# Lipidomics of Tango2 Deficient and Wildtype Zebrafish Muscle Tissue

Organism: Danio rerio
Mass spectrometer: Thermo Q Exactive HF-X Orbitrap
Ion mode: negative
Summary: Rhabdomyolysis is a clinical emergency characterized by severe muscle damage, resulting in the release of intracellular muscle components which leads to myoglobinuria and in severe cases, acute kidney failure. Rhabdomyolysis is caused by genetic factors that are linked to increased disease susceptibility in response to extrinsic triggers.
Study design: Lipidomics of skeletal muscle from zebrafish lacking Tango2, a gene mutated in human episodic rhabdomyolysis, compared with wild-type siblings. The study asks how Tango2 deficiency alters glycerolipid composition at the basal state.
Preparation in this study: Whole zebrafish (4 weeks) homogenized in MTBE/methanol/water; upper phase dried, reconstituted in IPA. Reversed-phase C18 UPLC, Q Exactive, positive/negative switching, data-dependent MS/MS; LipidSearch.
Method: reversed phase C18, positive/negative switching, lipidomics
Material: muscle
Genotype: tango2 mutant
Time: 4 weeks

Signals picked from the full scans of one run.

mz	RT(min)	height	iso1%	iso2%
218.887	12.21	4.4e5	-	-
247.000	12.21	2.9e5	-	-
323.013	12.21	2.2e5	-	-
324.991	12.21	2.1e5	-	-
1310.127	12.23	6.7e5	103	-
844.652	12.23	6.0e5	50	-
751.612	12.23	4.8e5	-	-
1300.096	12.23	4.6e5	-	-
862.524	12.23	2.9e5	-	-
365.003	12.23	2.7e5	-	-
654.606	12.25	7.0e5	-	-
321.814	12.25	5.7e5	-	-
864.526	12.25	3.1e5	-	-
301.692	12.25	2.7e5	-	-
446.104	12.25	2.2e5	-	-
910.144	12.25	1.9e5	-	-
248.973	12.28	2.3e5	-	-
209.834	12.28	1.8e5	-	-
818.631	12.30	6.1e5	-	-
871.692	12.30	5.0e5	68	-
783.657	12.30	4.5e5	-	-
507.516	12.30	3.1e5	-	-
235.926	12.30	2.3e5	-	-
397.227	12.30	2.3e5	-	-
533.799	12.30	1.5e5	-	-
874.656	12.32	4.2e5	-	-
864.546	12.32	3.4e5	-	-
788.618	12.32	2.5e5	-	-
796.085	12.35	2.4e5	-	-
878.498	12.35	1.9e5	-	-
791.752	12.37	5.1e5	49	-
773.741	12.37	4.9e5	49	-
907.687	12.37	4.8e5	-	-
891.700	12.37	4.2e5	-	-
1666.964	12.37	2.5e5	-	-
599.050	12.37	2.0e5	-	-
326.988	12.37	1.8e5	-	-
833.677	12.39	5.7e5	-	-
773.657	12.39	5.4e5	-	-
817.682	12.39	5.3e5	-	-
591.585	12.39	4.8e5	-	-
877.705	12.39	4.4e5	-	-
218.905	12.39	2.2e5	-	-
800.670	12.41	5.1e5	-	-
962.691	12.41	2.5e5	-	-
787.758	12.44	6.1e5	-	-
730.618	12.44	5.4e5	-	-
301.688	12.44	3.7e5	-	-
789.772	12.44	3.5e5	47	-
521.022	12.44	3.1e5	-	-
824.621	12.44	2.9e5	-	-
1001.844	12.46	7.1e5	65	43
1125.853	12.46	5.0e5	-	-
813.071	12.46	2.9e5	-	-
1766.958	12.46	2.1e5	-	-
339.007	12.46	1.7e5	-	-
397.009	12.46	1.6e5	-	-
789.550	12.49	4.5e5	-	-
261.775	12.49	2.9e5	-	-
248.996	12.49	2.8e5	-	-
300.991	12.49	1.9e5	-	-
420.990	12.49	1.9e5	-	-
337.206	12.49	1.8e5	-	-
704.598	12.53	3.5e5	-	-
455.014	12.53	2.5e5	-	-
418.072	12.53	2.3e5	-	-
487.021	12.53	2.1e5	-	-
854.667	12.58	7.1e5	-	-
373.010	12.58	1.9e5	-	-
242.986	12.58	1.8e5	-	-
796.670	12.60	5.5e5	-	-
301.673	12.60	3.8e5	-	-
220.984	12.60	1.6e5	-	-
218.890	12.62	5.8e5	-	-
802.637	12.62	5.4e5	-	-
862.565	12.62	2.0e5	-	-
747.498	12.65	2.6e5	-	-
861.056	12.65	2.2e5	-	-
814.681	12.67	4.0e5	-	-
539.031	12.67	2.8e5	-	-
385.009	12.67	2.3e5	-	-
669.053	12.67	2.2e5	-	-
499.020	12.67	1.9e5	-	-
731.730	12.70	6.7e5	64	-
652.627	12.70	4.7e5	-	-
861.624	12.70	2.2e5	-	-
341.109	12.70	2.0e5	-	-
272.996	12.70	2.0e5	-	-
365.004	12.70	1.8e5	-	-
744.631	12.72	7.3e5	-	-
863.663	12.72	6.0e5	55	-
872.686	12.72	4.7e5	-	-
201.941	12.72	2.9e5	-	-
266.987	12.72	2.8e5	-	-
296.997	12.72	2.0e5	-	-
435.008	12.72	2.0e5	-	-
206.942	12.72	2.0e5	-	-
214.993	12.72	1.8e5	-	-
329.003	12.72	1.7e5	-	-
876.682	12.74	6.4e5	73	-
